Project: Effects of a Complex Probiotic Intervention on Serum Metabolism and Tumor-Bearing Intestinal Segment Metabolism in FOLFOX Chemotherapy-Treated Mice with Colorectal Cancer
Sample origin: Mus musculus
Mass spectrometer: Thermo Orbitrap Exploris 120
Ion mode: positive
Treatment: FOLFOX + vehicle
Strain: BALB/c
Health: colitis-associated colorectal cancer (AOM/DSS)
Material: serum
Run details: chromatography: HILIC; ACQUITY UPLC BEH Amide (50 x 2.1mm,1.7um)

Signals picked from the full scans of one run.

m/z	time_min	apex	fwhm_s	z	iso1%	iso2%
776.233	0.25	3.0e7	2	1	69	58
850.252	0.25	2.2e7	2	1	80	68
74.097	0.25	2.1e7	8	-	-	-
924.271	0.25	1.4e7	2	-	-	-
536.166	0.25	9.6e6	2	1	48	-
610.185	0.25	8.1e6	2	1	55	-
684.204	0.25	5.2e6	2	1	60	-
992.770	0.25	4.6e6	3	1	73	-
429.373	0.26	1.3e8	3	-	-	-
430.380	0.26	1.1e8	2	1	24	4
446.400	0.26	4.2e7	2	1	32	-
658.542	0.26	3.7e7	3	1	46	-
663.455	0.26	3.1e7	2	1	45	-
702.215	0.26	2.7e7	2	1	63	50
920.771	0.26	2.5e7	3	1	62	-
660.557	0.26	2.5e7	3	1	51	26
445.368	0.26	2.3e7	3	1	31	-
680.481	0.26	2.3e7	2	1	47	-
682.541	0.26	2.2e7	3	1	46	-
684.557	0.26	1.8e7	3	1	50	-
944.771	0.26	1.8e7	3	1	58	-
922.785	0.26	1.7e7	3	1	53	30
946.785	0.26	1.3e7	3	1	57	-
531.275	0.26	1.3e7	2	-	-	-
736.544	0.26	1.2e7	3	1	51	-
708.513	0.26	1.2e7	3	1	53	-
896.771	0.26	1.2e7	3	1	56	-
968.771	0.26	1.1e7	3	1	67	-
576.333	0.26	1.1e7	2	-	-	-
918.755	0.26	9.6e6	3	1	58	-
548.301	0.26	8.6e6	2	-	-	-
638.338	0.26	7.9e6	2	-	-	-
970.784	0.26	7.8e6	3	1	54	-
894.755	0.26	6.4e6	3	1	56	-
706.541	0.26	5.9e6	3	1	48	-
942.756	0.26	5.1e6	3	1	67	-
870.755	0.26	3.5e6	3	1	56	-
1012.773	0.26	3.4e6	2	-	-	-
812.656	0.26	3.2e6	3	1	53	-
338.342	0.27	5.3e8	2	1	24	-
369.352	0.27	1.3e8	3	1	30	-
520.510	0.27	3.4e7	2	-	-	-
636.557	0.27	2.8e7	3	1	47	-
634.542	0.27	2.2e7	3	1	43	-
714.620	0.27	1.5e7	3	1	54	17
638.573	0.27	1.3e7	3	-	-	-
385.347	0.27	1.2e7	4	-	-	-
898.785	0.27	9.7e6	3	1	62	-
610.543	0.27	9.5e6	3	-	-	-
690.620	0.27	7.2e6	3	1	46	-
872.771	0.27	5.5e6	3	1	58	-
383.332	0.27	4.8e6	3	-	-	-
339.290	0.27	4.4e6	3	-	-	-
632.526	0.27	4.4e6	3	-	-	-
337.274	0.27	3.9e6	3	-	-	-
874.784	0.27	3.2e6	3	1	50	-
354.337	0.28	3.9e7	3	-	-	-
282.279	0.28	8.6e6	2	-	-	-
228.196	0.28	6.3e6	3	-	-	-
415.212	0.29	4.3e8	3	1	26	-
460.270	0.29	1.6e8	3	-	-	-
432.239	0.29	1.5e8	3	-	-	-
787.604	0.31	3.5e8	3	1	44	15
761.588	0.31	2.3e8	3	1	25	5
734.570	0.31	3.0e7	3	1	42	12
84.510	0.31	2.2e7	2	-	-	-
773.588	0.31	1.3e7	2	1	72	-
814.628	0.31	1.1e7	3	1	40	21
84.621	0.31	1.0e7	3	-	-	-
746.606	0.31	6.5e6	5	1	52	14
732.553	0.31	5.6e6	3	1	46	-
800.616	0.31	5.3e6	3	1	64	-
786.697	0.31	4.9e6	3	1	47	13
786.505	0.31	4.4e6	3	1	52	-
760.674	0.31	3.9e6	3	-	-	-
760.492	0.31	3.5e6	3	-	-	-
786.525	0.31	3.3e6	3	1	52	-
748.528	0.31	3.3e6	5	-	-	-
776.558	0.32	4.1e6	4	1	37	-
807.636	0.33	3.7e7	3	1	47	-
805.623	0.33	1.4e7	3	-	-	-
752.559	0.33	4.8e6	4	1	40	29
824.557	0.33	4.7e6	6	1	48	-
798.540	0.33	3.7e6	6	1	49	-
703.575	0.34	5.7e7	3	1	43	-
705.590	0.34	2.8e7	4	1	39	10
813.684	0.34	1.4e7	4	1	55	18
811.667	0.34	1.2e7	3	1	52	-
731.607	0.34	1.1e7	4	1	45	15
729.591	0.34	7.1e6	3	1	41	-
701.559	0.34	4.9e6	4	1	39	-
785.653	0.34	3.7e6	3	-	-	-
237.170	0.37	4.3e6	5	1	11	-
184.060	0.38	4.4e6	3	-	-	-
223.154	0.39	1.3e7	3	1	10	-
169.076	0.39	1.2e7	3	1	11	-
203.081	0.39	5.5e6	3	-	-	-
191.081	0.39	5.1e6	3	-	-	-
130.065	0.39	3.9e6	3	-	-	-
171.092	0.39	3.5e6	3	-	-	-
319.227	0.40	2.2e7	2	-	-	-
173.071	0.40	1.7e7	3	1	11	-
301.216	0.40	1.0e7	2	-	-	-
343.227	0.40	6.6e6	3	-	-	-
171.138	0.40	4.8e6	3	-	-	-
189.149	0.40	4.5e6	3	-	-	-
303.232	0.41	1.9e7	2	-	-	-
330.337	0.41	1.6e7	2	-	-	-
175.087	0.41	1.0e7	4	1	11	-
209.138	0.41	8.5e6	3	-	-	-
327.232	0.41	7.0e6	3	1	26	-
274.274	0.42	4.8e8	2	1	17	-
302.305	0.42	3.7e7	3	-	-	-
288.290	0.42	1.7e7	3	-	-	-
902.576	0.42	7.4e6	3	-	-	-
192.159	0.42	5.4e6	3	-	-	-
318.300	0.43	3.3e8	3	1	21	-
362.327	0.43	9.5e7	3	-	-	-
74.096	0.43	2.4e7	7	-	-	-
89.071	0.43	1.5e7	2	-	-	-
100.076	0.43	4.8e6	3	-	-	-
802.622	0.43	4.6e6	3	-	-	-
102.128	0.43	3.3e6	14	1	7	-
906.573	0.43	3.2e6	2	-	-	-
700.573	0.44	2.7e7	2	-	-	-
246.243	0.44	9.1e6	3	-	-	-
290.269	0.44	5.5e6	2	1	20	-
535.035	0.44	3.9e6	3	-	-	-
858.572	0.44	3.6e6	2	1	57	-
990.703	0.44	3.2e6	3	1	69	23
123.055	0.46	2.6e7	3	1	8	-
195.123	0.46	2.4e7	3	1	9	-
807.637	0.46	2.0e7	7	1	50	-
406.353	0.46	1.4e7	3	1	23	-
217.105	0.46	4.1e6	3	-	-	-
218.092	0.46	3.2e6	7	1	11	-
703.575	0.47	6.6e7	8	1	44	-
127.080	0.47	3.5e7	3	1	7	-
813.684	0.47	1.3e7	8	1	49	16
731.607	0.47	9.4e6	8	1	48	14
218.211	0.47	9.3e6	3	1	13	-
811.668	0.47	9.3e6	8	1	49	-
151.096	0.47	7.5e6	3	1	7	-
729.592	0.47	5.2e6	8	1	42	-
239.149	0.47	4.6e6	3	-	-	-
78.175	0.47	3.3e6	6	-	-	-
282.279	0.48	1.2e7	3	1	20	-
300.290	0.48	1.1e7	3	1	23	-
283.175	0.48	8.3e6	3	1	13	-
300.202	0.48	6.6e6	3	1	15	-
701.559	0.48	5.5e6	8	1	42	-
262.238	0.48	4.5e6	3	1	13	-
785.653	0.48	3.3e6	8	-	-	-
344.228	0.49	2.2e7	3	1	15	2
327.202	0.49	7.7e6	3	1	14	-
227.175	0.50	3.6e6	3	-	-	-
388.254	0.51	3.0e7	3	1	16	3
432.280	0.52	3.1e7	3	1	18	3
74.096	0.52	2.0e7	3	-	-	-
89.619	0.52	7.0e6	5	-	-	-
90.067	0.52	6.7e6	5	-	-	-
84.286	0.52	6.4e6	5	-	-	-
846.638	0.53	2.6e7	3	1	55	-
476.307	0.53	2.0e7	3	1	25	4
92.734	0.53	1.0e7	3	-	-	-
876.683	0.53	8.7e6	3	1	53	-
874.668	0.53	6.4e6	3	1	61	-
878.699	0.53	5.6e6	3	1	54	-
878.570	0.53	4.9e6	2	-	-	-
902.699	0.53	4.0e6	3	-	-	-
818.606	0.54	6.1e7	3	1	50	-
790.575	0.54	4.2e7	3	1	51	-
794.605	0.54	3.5e7	3	1	47	-
848.653	0.54	3.3e7	3	1	55	-
820.621	0.54	2.9e7	2	1	48	-
854.569	0.54	2.4e7	3	1	51	-
804.591	0.54	1.7e7	3	1	46	-
824.653	0.54	1.7e7	3	1	50	20
822.636	0.54	1.6e7	3	1	45	-
816.590	0.54	1.3e7	3	1	47	-
860.615	0.54	1.3e7	2	1	47	-
520.333	0.54	9.0e6	3	1	25	-
852.684	0.54	7.9e6	3	1	57	-
862.629	0.54	7.6e6	3	1	51	-
864.643	0.54	3.7e6	3	1	44	-
834.601	0.55	1.9e9	3	1	53	18
832.585	0.55	1.7e8	3	1	53	-
92.734	0.55	8.3e7	2	-	-	-
766.574	0.55	4.4e7	3	1	51	-
838.627	0.55	2.5e7	3	1	38	12
856.582	0.55	2.3e7	3	1	54	-
792.590	0.55	2.2e7	4	1	52	-
776.559	0.55	2.2e7	3	1	49	27
89.731	0.55	1.7e7	2	-	-	-
848.614	0.55	1.3e7	2	1	61	-
872.556	0.55	1.2e7	3	1	60	31
92.957	0.55	1.2e7	2	-	-	-
796.622	0.55	1.1e7	4	1	57	16
780.591	0.55	9.9e6	3	1	51	-
86.952	0.55	5.2e6	4	-	-	-
774.543	0.55	3.4e6	3	1	47	-
810.601	0.57	1.2e9	3	1	51	17
90.067	0.57	5.6e7	3	-	-	-
820.584	0.57	5.3e7	3	1	49	16
90.179	0.57	2.9e7	2	1	3	-
830.567	0.57	1.5e7	3	1	59	-
752.559	0.57	1.3e7	4	1	46	20
824.614	0.57	9.6e6	3	1	46	19
87.064	0.57	8.0e6	3	1	10	-
848.556	0.57	7.9e6	3	1	51	31
90.290	0.57	6.6e6	2	-	-	-
806.570	0.58	2.1e9	3	1	51	20
796.585	0.58	2.5e7	3	1	53	27
828.551	0.58	2.2e7	3	1	54	-
87.400	0.58	2.1e7	3	-	-	-
804.552	0.58	2.0e7	3	1	48	-
89.842	0.58	1.3e7	3	-	-	-
844.524	0.58	1.3e7	3	1	63	22
87.512	0.58	1.0e7	3	-	-	-
748.527	0.58	9.8e6	3	1	50	29
782.570	0.59	9.1e8	3	1	50	-
784.583	0.59	3.8e8	4	1	41	-
800.616	0.59	1.5e7	3	1	48	23
84.397	0.59	1.3e7	3	-	-	-
742.575	0.59	7.7e6	3	1	30	-
820.527	0.59	7.2e6	3	1	40	-
724.527	0.59	6.4e6	5	1	44	-
304.300	0.59	5.1e6	3	-	-	-
87.624	0.59	4.9e6	4	-	-	-
792.553	0.59	4.0e6	5	1	58	-
786.601	0.60	1.4e9	4	1	49	23
84.621	0.60	2.2e7	3	-	-	-
87.177	0.60	1.2e7	4	-	-	-
824.559	0.60	8.3e6	4	1	54	28
87.288	0.60	5.9e6	3	-	-	-
84.510	0.61	6.0e7	2	-	-	-
772.585	0.61	4.8e7	5	1	48	-
774.598	0.61	1.9e7	5	1	42	11
746.606	0.61	1.4e7	5	1	51	14
744.591	0.61	7.4e6	5	1	44	-
758.570	0.62	3.4e9	5	1	47	-
760.583	0.62	1.6e9	5	1	38	10
84.286	0.62	1.6e8	5	-	-	-
780.552	0.62	4.1e7	4	1	50	-
756.554	0.62	3.5e7	4	1	42	-
796.526	0.62	2.6e7	4	1	49	-
798.537	0.62	1.1e7	4	1	41	-
184.073	0.62	6.5e6	7	-	-	-
84.733	0.62	5.8e6	4	-	-	-
734.570	0.63	1.7e8	5	1	45	11
732.553	0.63	2.4e7	5	1	46	-
744.554	0.63	1.5e7	5	1	46	-
746.569	0.63	1.0e7	5	1	56	29
81.619	0.63	7.7e6	3	-	-	-
770.570	0.63	6.0e6	5	1	51	-
730.538	0.63	5.7e6	4	1	38	-
764.525	0.63	5.4e6	5	1	40	24
768.552	0.63	5.0e6	6	1	74	-
706.536	0.65	4.0e6	5	1	46	-
716.524	0.66	4.0e6	5	1	54	-
703.576	0.68	1.5e7	9	1	39	17
74.096	0.72	1.5e7	7	-	-	-
230.248	0.75	3.9e6	5	1	14	-
74.096	0.78	1.5e7	3	1	5	-
74.096	0.83	1.5e7	10	-	-	-
74.096	1.00	1.4e7	5	-	-	-
184.064	1.05	3.5e6	6	1	5	5
74.096	1.13	1.5e7	23	-	-	-
154.061	1.15	8.6e6	5	1	6	-
286.103	1.15	7.1e6	4	1	12	-
777.591	1.15	4.7e6	15	1	48	-
833.653	1.15	4.2e6	14	1	55	-
287.044	1.22	4.0e6	19	-	-	-
713.067	1.23	4.1e7	19	1	11	78
711.070	1.23	3.5e7	19	1	10	-
717.061	1.23	1.8e7	19	1	7	40
709.073	1.23	1.8e7	18	1	10	-
177.043	1.23	8.4e6	16	-	-	-
179.040	1.23	8.1e6	17	-	-	-
285.047	1.23	6.2e6	20	-	-	-
446.054	1.23	5.0e6	21	-	-	-
707.076	1.23	4.3e6	17	1	10	-
283.050	1.23	3.9e6	19	-	-	-
1190.097	1.23	3.3e6	19	-	-	-
247.092	1.23	3.2e6	5	1	8	-
338.050	1.24	1.7e7	16	-	-	-
340.047	1.24	1.3e7	18	-	-	-
336.053	1.24	8.6e6	17	-	-	-
342.044	1.24	5.6e6	17	-	-	-
444.057	1.24	4.2e6	21	1	20	-
114.066	1.25	1.6e8	6	1	0	-
115.069	1.25	7.2e6	6	1	7	-
227.125	1.25	6.5e6	5	1	9	-
1194.091	1.26	5.7e6	19	1	17	85
1192.094	1.26	4.6e6	19	1	20	-
1198.085	1.26	3.3e6	19	1	12	-
809.652	1.27	3.6e7	19	1	50	-
448.342	1.42	4.3e6	10	1	30	-
775.575	1.45	3.8e6	12	1	53	-
428.374	1.46	8.9e6	10	1	29	5
155.174	1.46	7.9e6	3	1	7	-
426.358	1.48	4.4e7	10	1	27	-
803.606	1.49	7.4e6	12	1	54	-
159.051	1.52	3.5e6	5	1	6	-
807.637	1.54	1.0e8	11	1	52	-
805.621	1.54	3.5e7	13	1	50	-
424.342	1.54	1.9e7	8	1	28	-
89.738	1.54	4.9e6	9	-	-	-
835.667	1.54	3.9e6	13	1	55	17
90.410	1.57	3.7e6	5	-	-	-
400.342	1.58	2.8e7	8	1	25	4
813.683	1.59	8.5e7	9	1	50	14
811.668	1.59	5.7e7	9	1	50	-
398.326	1.59	9.1e6	8	1	25	-
78.399	1.59	5.9e6	5	-	-	-
799.668	1.60	6.9e6	12	1	50	28
781.621	1.61	5.6e6	11	1	46	-
396.311	1.64	3.9e6	9	1	28	-
78.399	1.65	6.5e6	4	-	-	-
78.175	1.67	9.8e6	2	-	-	-
78.287	1.68	1.6e7	2	-	-	-
81.401	1.68	3.2e6	3	-	-	-
706.589	1.69	8.0e7	15	1	20	-
757.621	1.69	3.5e7	4	1	51	-
785.652	1.69	2.6e7	10	1	46	23
372.311	1.69	2.2e7	3	1	26	4
755.606	1.69	2.2e7	4	1	54	-
783.637	1.69	2.2e7	7	1	52	-
370.295	1.69	2.0e7	3	1	24	-
677.560	1.69	8.9e6	3	1	53	10
81.066	1.69	8.3e6	4	-	-	-
753.589	1.69	6.5e6	4	1	46	-
743.606	1.69	6.4e6	4	1	56	-
731.605	1.70	2.8e8	5	1	43	11
729.590	1.70	1.8e8	5	1	47	-
727.574	1.70	3.3e7	4	1	49	-
81.290	1.70	1.2e7	5	-	-	-
745.622	1.70	9.1e6	4	1	42	-
769.561	1.70	3.2e6	4	1	42	-
715.576	1.71	6.3e6	6	1	43	-
717.590	1.72	3.1e7	6	1	50	12
368.280	1.72	5.0e6	6	1	20	-
78.287	1.74	7.2e7	7	-	-	-
184.073	1.75	1.7e7	7	1	7	-
703.575	1.76	4.0e9	7	1	43	11
78.176	1.76	1.7e8	5	-	-	-
78.398	1.76	1.8e7	6	-	-	-
77.952	1.76	1.6e7	5	-	-	-
302.215	1.76	5.2e6	5	1	15	-
701.559	1.77	3.4e8	7	1	44	-
725.557	1.77	3.7e7	8	1	42	-
741.530	1.77	2.3e7	8	1	45	18
722.546	1.77	8.4e6	5	2	63	-
689.559	1.78	1.7e8	5	1	43	9
76.618	1.78	8.1e6	5	-	-	-
550.388	1.78	3.4e6	5	-	-	-
76.730	1.78	3.2e6	5	-	-	-
508.376	1.78	3.2e6	5	1	31	-
568.339	1.79	3.0e8	5	1	33	-
675.543	1.79	7.6e7	5	1	42	11
300.199	1.79	6.6e6	5	1	27	-
538.387	1.79	6.3e6	5	-	-	-
606.296	1.79	3.5e6	4	-	-	-
1111.672	1.79	3.4e6	4	1	77	-
1135.669	1.79	3.2e6	4	1	82	26
544.339	1.80	1.4e8	5	1	31	-
608.465	1.80	2.8e7	5	1	37	8
1091.704	1.80	1.9e7	4	1	58	24
344.279	1.80	4.8e6	5	1	17	-
566.323	1.80	4.1e6	5	-	-	-
75.061	1.80	3.7e6	5	-	-	-
524.371	1.81	8.8e8	5	1	29	6
546.354	1.81	4.3e7	5	1	30	-
1067.703	1.81	1.3e7	4	1	55	44
548.371	1.81	4.6e6	5	1	37	-
494.361	1.81	4.1e6	5	1	26	-
342.264	1.81	3.3e6	5	1	19	-
522.355	1.82	2.5e8	5	1	28	-
1047.734	1.82	4.5e7	4	1	58	19
1045.717	1.82	3.0e7	4	1	53	-
562.327	1.82	1.1e7	5	1	35	-
606.449	1.82	5.1e6	5	1	37	-
594.449	1.82	4.4e6	5	1	37	-
1043.703	1.83	4.7e7	3	1	55	-
480.345	1.83	1.6e7	5	1	27	4
831.694	1.83	3.1e6	5	1	48	-
829.679	1.83	3.1e6	7	1	55	-
510.355	1.85	2.6e7	5	1	27	4
1041.685	1.85	2.1e7	4	1	52	-
580.433	1.85	1.6e7	5	1	35	5
520.340	1.86	6.0e8	5	1	30	-
1015.672	1.86	8.1e7	3	1	54	-
1039.672	1.86	2.6e7	5	1	57	-
542.321	1.86	1.4e7	5	1	31	-
112.050	1.86	1.2e7	4	-	-	-
466.329	1.86	1.1e7	4	1	26	7
558.295	1.86	8.8e6	4	1	29	-
578.417	1.86	4.1e6	5	1	37	-
747.430	1.86	4.0e6	3	1	39	-
184.069	1.86	3.7e6	6	-	-	-
